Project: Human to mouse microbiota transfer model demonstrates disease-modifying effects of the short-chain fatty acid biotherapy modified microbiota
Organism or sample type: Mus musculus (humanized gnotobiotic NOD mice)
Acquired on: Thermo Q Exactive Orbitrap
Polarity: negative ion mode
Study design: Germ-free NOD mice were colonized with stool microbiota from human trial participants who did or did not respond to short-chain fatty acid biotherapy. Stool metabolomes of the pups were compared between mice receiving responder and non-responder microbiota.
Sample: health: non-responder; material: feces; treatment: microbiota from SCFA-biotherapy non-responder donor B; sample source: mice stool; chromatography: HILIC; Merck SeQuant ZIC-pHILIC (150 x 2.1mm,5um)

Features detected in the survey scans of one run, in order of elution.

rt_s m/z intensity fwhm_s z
312 285.134 4.2e5 18 -
312 415.219 4.1e5 13 -
312 368.134 3.6e5 28 -
312 259.118 3.1e5 8 -
313 350.005 8.1e5 23 -
313 201.077 6.8e5 19 -
313 321.146 5.9e5 13 -
313 339.072 5.7e5 27 -
313 309.098 5.1e5 25 -
313 365.087 4.7e5 18 -
313 207.067 4.5e5 16 -
313 320.078 4.2e5 8 -
313 286.141 3.5e5 18 -
313 442.197 3.3e5 7 -
314 322.094 7.2e5 14 -
314 370.095 6.5e5 14 -
314 283.082 6.4e5 45 -
314 256.082 5.2e5 25 -
314 355.103 4.9e5 21 -
314 338.124 4.9e5 19 -
314 209.118 4.4e5 6 -
314 229.108 4.1e5 12 -
314 361.162 3.7e5 31 -
314 271.119 3.2e5 21 -
315 375.177 2.1e6 28 -
315 115.076 1.8e6 23 -
315 236.056 1.8e6 31 -
315 311.077 1.3e6 25 -
315 229.119 9.0e5 19 -
315 308.114 7.5e5 38 -
315 609.145 6.2e5 28 -
315 299.127 6.0e5 20 -
315 351.157 6.0e5 18 -
315 234.077 5.0e5 25 -
315 299.077 5.0e5 18 -
315 280.082 4.8e5 19 -
315 183.030 4.4e5 25 -
315 255.087 4.2e5 25 -
315 215.129 4.1e5 26 -
315 250.108 3.8e5 6 -
315 216.033 3.8e5 18 -
315 351.108 3.7e5 10 -
315 354.119 3.7e5 15 -
315 178.595 3.5e5 7 -
315 293.151 1.8e6 24 -
315 293.067 1.6e6 29 -
315 304.134 1.3e6 18 -
315 297.146 1.1e6 27 -
315 325.094 1.1e6 75 -
315 281.067 7.7e5 20 -
315 183.049 7.6e5 21 -
315 349.093 6.5e5 17 -
315 255.052 5.7e5 16 -
315 286.093 4.1e5 41 -
315 549.237 4.0e5 14 -
315 408.129 3.9e5 13 -
315 224.056 3.5e5 65 -
315 283.118 3.2e5 8 -
315 309.062 3.0e5 23 -
316 254.102 1.7e6 21 -
316 238.072 6.8e5 42 -
316 306.098 6.4e5 23 -
316 334.010 5.5e5 28 -
316 232.063 5.3e5 21 -
316 279.201 5.1e5 14 -
316 186.063 4.6e5 8 -
316 406.198 4.4e5 5 -
316 304.571 4.2e5 8 -
316 392.136 4.1e5 14 -
316 480.310 3.8e5 38 -
316 271.131 3.8e5 19 -
316 184.098 3.5e5 22 -
317 258.085 1.8e6 46 -
317 215.140 1.4e6 18 -
317 365.135 9.7e5 25 -
317 252.060 9.5e5 30 -
317 329.067 8.9e5 55 -
317 303.090 8.6e5 22 -
317 302.172 6.9e5 26 -
317 297.098 5.4e5 27 -
317 260.114 4.5e5 35 -
317 270.110 4.3e5 28 -
317 227.140 4.3e5 25 -
317 315.099 3.9e5 14 -
317 202.108 3.9e5 12 -
317 279.051 3.5e5 51 -
318 129.056 2.5e6 29 -
318 336.108 8.8e5 26 -
318 313.109 6.0e5 51 -
318 213.077 6.0e5 15 -
318 448.161 5.5e5 13 -
318 331.151 5.1e5 15 -
318 214.072 3.9e5 18 -
318 298.093 3.7e5 25 -
318 206.082 3.0e5 5 -
318 185.082 2.6e5 16 -
319 259.130 1.5e6 23 -
319 244.082 1.5e6 33 -
319 256.118 9.8e5 73 -
319 582.259 3.6e5 13 -
319 265.036 2.9e5 19 -
320 341.087 8.1e5 41 -
320 290.104 6.4e5 32 -
320 352.104 3.3e5 5 -
320 351.072 3.1e5 15 -
321 269.139 1.3e6 26 -
321 294.098 1.2e6 46 -
321 363.179 5.8e5 16 -
321 297.041 4.3e5 20 -
321 279.265 3.8e5 11 -
321 504.341 3.6e5 40 -
322 475.371 5.0e5 53 -
322 186.114 4.1e5 25 -
322 367.160 3.7e5 13 -
322 225.161 3.2e5 33 -
322 89.024 3.1e5 47 -
322 289.093 2.9e5 5 -
322 269.249 2.8e5 10 -
322 212.056 2.6e5 7 -
323 490.362 1.0e6 60 -
323 198.077 7.3e5 92 -
323 269.103 7.2e5 27 -
323 284.147 3.0e5 6 -
324 405.049 6.1e5 32 -
324 96.970 4.1e5 52 -
324 215.103 3.3e5 55 -
324 239.093 2.7e5 5 -
325 619.421 5.4e5 48 -
325 169.098 4.2e5 32 -
325 476.224 3.1e5 19 -
325 137.024 2.9e5 29 -
325 292.119 2.9e5 5 -
325 258.098 4.7e5 71 -
325 280.119 4.4e5 35 -
325 439.187 4.3e5 35 -
325 270.144 2.6e5 5 -
326 380.099 3.5e5 7 -
326 385.113 2.7e5 37 -
326 300.108 2.6e5 6 -
327 125.900 6.6e5 35 -
327 255.054 5.3e5 15 -
328 309.146 2.6e5 18 -
328 604.300 2.6e5 10 -
329 250.108 3.0e5 54 -
329 188.093 3.0e5 21 -
329 357.167 2.6e5 6 -
330 465.303 2.9e5 13 -
331 261.135 2.7e5 5 -
332 123.902 1.1e6 46 -
332 90.971 3.4e5 35 -
332 581.279 3.3e5 20 -
333 249.041 3.0e5 9 -
334 144.975 9.5e5 134 -
334 285.133 2.9e5 35 -
334 338.124 2.9e5 21 -
335 367.212 3.1e5 35 -
335 380.182 3.0e5 16 -
335 329.183 3.0e5 58 -
335 349.202 2.9e5 10 -
335 166.054 1.1e6 137 -
336 328.152 3.2e5 13 -
337 267.123 1.5e6 66 -
337 597.145 4.7e5 75 -
337 133.058 3.9e5 59 -
337 305.044 3.4e5 35 -
337 406.267 2.6e5 20 -
338 287.150 2.0e6 59 1
338 169.087 2.7e5 22 -
339 249.097 2.6e5 22 -
339 275.078 2.6e5 18 -
341 515.288 4.4e5 21 -
341 568.302 2.8e5 21 -
342 357.167 2.9e5 6 -
342 254.066 2.7e5 7 -
343 254.114 2.7e5 11 -
344 277.156 3.7e5 33 -
344 207.103 3.5e5 53 -
344 235.118 3.4e5 18 -
344 245.114 3.3e5 60 -
344 285.098 3.0e5 18 -
346 243.171 8.1e5 13 -
346 239.112 3.3e5 15 -
346 234.110 3.1e5 15 -
346 605.405 2.5e5 23 -
347 491.367 2.9e5 38 -
348 421.160 3.1e5 34 -
349 319.131 4.0e5 35 -
349 341.118 2.6e5 12 -
350 272.093 9.9e5 13 1
350 243.124 6.6e5 45 -
350 143.071 5.6e5 63 -
350 364.187 2.7e5 22 -
351 273.171 4.9e5 18 -
351 339.107 3.5e5 31 -
351 316.167 2.8e5 22 -
351 377.290 2.8e5 17 -
351 170.082 2.7e5 10 -
351 211.098 2.7e5 25 -
351 320.134 2.7e5 25 -
352 263.140 5.9e5 15 -
352 327.103 4.1e5 26 -
352 304.083 3.3e5 36 -
353 203.129 9.3e5 15 -
353 211.134 4.0e5 22 -
353 175.097 3.4e5 29 -
353 207.012 2.9e5 6 -
353 305.626 2.7e5 15 -
354 229.155 1.5e6 16 -
354 115.076 1.1e6 15 -
354 343.213 1.0e6 19 -
354 297.061 5.6e5 30 -
354 361.140 3.8e5 26 -
354 300.193 3.8e5 15 -
354 261.126 3.4e5 16 -
354 108.045 2.6e5 38 -
354 340.103 2.6e5 5 -
355 138.056 7.6e5 14 -
355 153.019 5.4e5 66 -
355 330.203 4.5e5 18 -
355 216.033 4.1e5 16 -
355 357.166 3.1e5 18 -
355 309.062 3.0e5 27 -
355 202.108 2.9e5 35 -
355 301.092 2.7e5 43 -
355 265.036 2.6e5 34 -
355 129.056 2.8e6 10 -
355 217.072 1.6e6 15 -
355 253.071 1.5e6 82 -
355 267.051 1.4e6 44 1
355 195.030 9.8e5 28 -
355 299.056 7.2e5 35 -
355 315.099 4.9e5 10 -
355 298.069 4.7e5 44 -
355 149.061 3.2e5 18 -
355 364.104 3.1e5 43 -
355 332.078 3.0e5 19 -
355 187.098 2.7e5 25 -
355 318.066 2.7e5 20 -
355 257.114 2.6e5 29 -
356 209.082 9.9e5 18 -
356 303.089 6.4e5 10 -
356 345.134 5.4e5 18 -
356 180.066 4.1e5 42 -
356 399.192 4.0e5 18 -
356 271.061 3.8e5 25 -
356 299.127 3.2e5 43 -
356 167.020 3.2e5 10 -
356 370.094 2.8e5 9 -
357 163.040 6.0e5 14 -
357 262.072 6.0e5 21 -
357 265.072 5.5e5 15 -
357 267.030 4.6e5 34 -
357 225.040 4.3e5 35 -
357 371.097 3.6e5 28 -
357 362.124 3.3e5 46 -
357 196.025 2.7e5 5 -
357 298.141 2.7e5 35 -
358 301.056 9.5e5 15 -
358 285.061 9.1e5 16 -
358 183.066 4.9e5 17 -
358 191.035 2.7e5 13 -
359 267.087 5.1e5 21 -
359 299.076 4.3e5 38 -
359 141.056 3.6e5 17 -
359 392.135 3.3e5 28 -
359 357.214 3.0e5 26 -
359 366.119 3.0e5 45 -
359 218.047 2.8e5 15 -
359 184.098 2.8e5 14 -
359 207.030 2.7e5 21 -
360 250.072 1.2e6 16 1
360 243.051 1.0e6 14 -
360 231.051 9.0e5 15 -
360 116.907 6.3e5 6 -
360 193.051 4.9e5 25 -
360 118.904 4.9e5 6 -
360 195.066 4.5e5 30 -
360 192.067 4.4e5 19 -
360 150.020 3.9e5 5 -
360 322.130 3.6e5 8 -
360 248.058 3.6e5 22 -
360 138.020 2.9e5 25 -
361 256.065 2.1e6 14 -
361 121.029 2.0e6 39 -
361 242.107 1.3e6 22 2
361 637.309 9.7e5 16 1
361 197.045 6.1e5 75 -
361 324.108 5.3e5 25 -
361 137.061 5.3e5 17 -
361 213.040 4.8e5 48 -
361 137.024 4.0e5 18 -
361 351.108 3.5e5 15 -
361 361.161 3.4e5 34 -
361 368.134 3.4e5 17 -
361 263.070 3.4e5 10 -
361 340.139 3.3e5 37 -
361 235.109 3.3e5 35 -
361 485.221 3.2e5 23 -
361 283.130 3.1e5 10 -
361 502.324 3.0e5 6 -
361 199.098 2.9e5 20 -
361 397.113 2.8e5 42 -
361 389.123 2.8e5 11 -
361 182.028 2.8e5 16 -
361 318.167 2.7e5 35 -
361 247.082 2.6e5 21 -
361 150.056 2.6e5 28 -
362 395.098 1.8e6 38 -
362 378.119 1.7e6 20 1
362 254.103 1.0e6 17 -
362 389.192 9.5e5 14 -
362 250.157 9.3e5 6 -
362 203.056 9.2e5 21 -
362 305.125 6.8e5 6 -
362 297.146 6.2e5 14 -
362 127.076 5.8e5 10 -
362 296.114 4.7e5 28 -
362 235.062 4.7e5 30 -
362 540.256 4.4e5 8 -
362 359.207 4.0e5 21 -
362 116.050 3.8e5 27 -
362 316.187 3.3e5 18 -
362 311.104 3.2e5 28 -
362 340.103 3.0e5 29 -
362 352.104 2.9e5 49 -
362 249.042 2.8e5 29 -
362 135.009 2.8e5 15 -
362 227.140 2.7e5 32 -
362 172.098 2.7e5 5 -
362 185.082 2.5e5 10 -
363 295.082 1.7e6 23 1
363 186.077 1.5e6 15 -
363 343.176 1.1e6 5 1
363 307.071 9.3e5 25 -
363 241.083 7.7e5 8 -
363 270.097 6.6e5 36 -
363 202.018 4.8e5 12 -
363 193.015 3.9e5 14 -
363 393.166 3.7e5 15 -
363 353.172 3.2e5 18 -
363 254.065 3.2e5 33 -
363 424.278 2.6e5 18 -
363 300.108 2.6e5 25 -
364 144.045 6.9e5 26 -
364 283.061 6.3e5 27 -
364 291.049 5.5e5 93 -
364 313.092 5.3e5 39 -
364 208.061 4.9e5 16 -
364 217.108 4.7e5 22 -
364 222.077 3.7e5 28 -
364 298.093 3.6e5 30 -
364 308.077 3.4e5 28 -
364 219.124 2.7e5 16 -
364 320.078 2.6e5 13 -
364 103.040 8.1e5 18 -
364 240.060 5.2e5 35 -
364 353.050 4.8e5 48 -
364 312.108 4.2e5 25 -
364 164.035 4.1e5 22 -
364 281.140 3.4e5 22 -
364 349.202 3.2e5 35 -
364 354.119 3.0e5 36 -
364 225.161 2.8e5 11 -
364 392.098 2.6e5 64 -
365 230.103 4.5e5 28 -
365 338.124 4.0e5 27 -
365 265.119 4.0e5 79 -
365 285.098 3.7e5 32 -
365 188.093 3.0e5 54 -
365 320.134 2.8e5 16 -
366 253.078 3.0e5 24 -
366 289.093 3.0e5 24 -
366 275.078 2.9e5 23 -
367 221.045 9.3e5 39 -
367 247.119 6.2e5 25 -
367 191.057 3.9e5 35 -
367 161.082 2.8e5 16 -
367 233.046 2.8e5 9 -
368 222.088 3.1e5 50 -
369 215.049 1.1e6 34 -
370 310.092 8.8e5 85 -
371 343.103 1.0e6 71 1
371 102.064 3.3e5 43 -
371 295.228 2.8e5 42 -
372 190.054 2.1e6 82 -
372 316.047 2.6e5 34 -
373 265.092 7.7e5 31 -
373 305.044 3.5e5 31 -
374 204.033 2.8e5 61 -
376 210.077 8.9e5 96 1
378 565.283 7.1e5 34 -
380 319.075 2.8e5 4 -
388 100.985 2.1e6 130 -
388 94.980 1.5e6 11 -
389 482.252 3.5e5 39 -
397 184.968 3.4e5 71 -
397 439.266 3.1e5 50 -
404 424.247 3.1e5 40 -
405 87.045 1.2e6 27 -
405 253.094 3.4e5 18 -
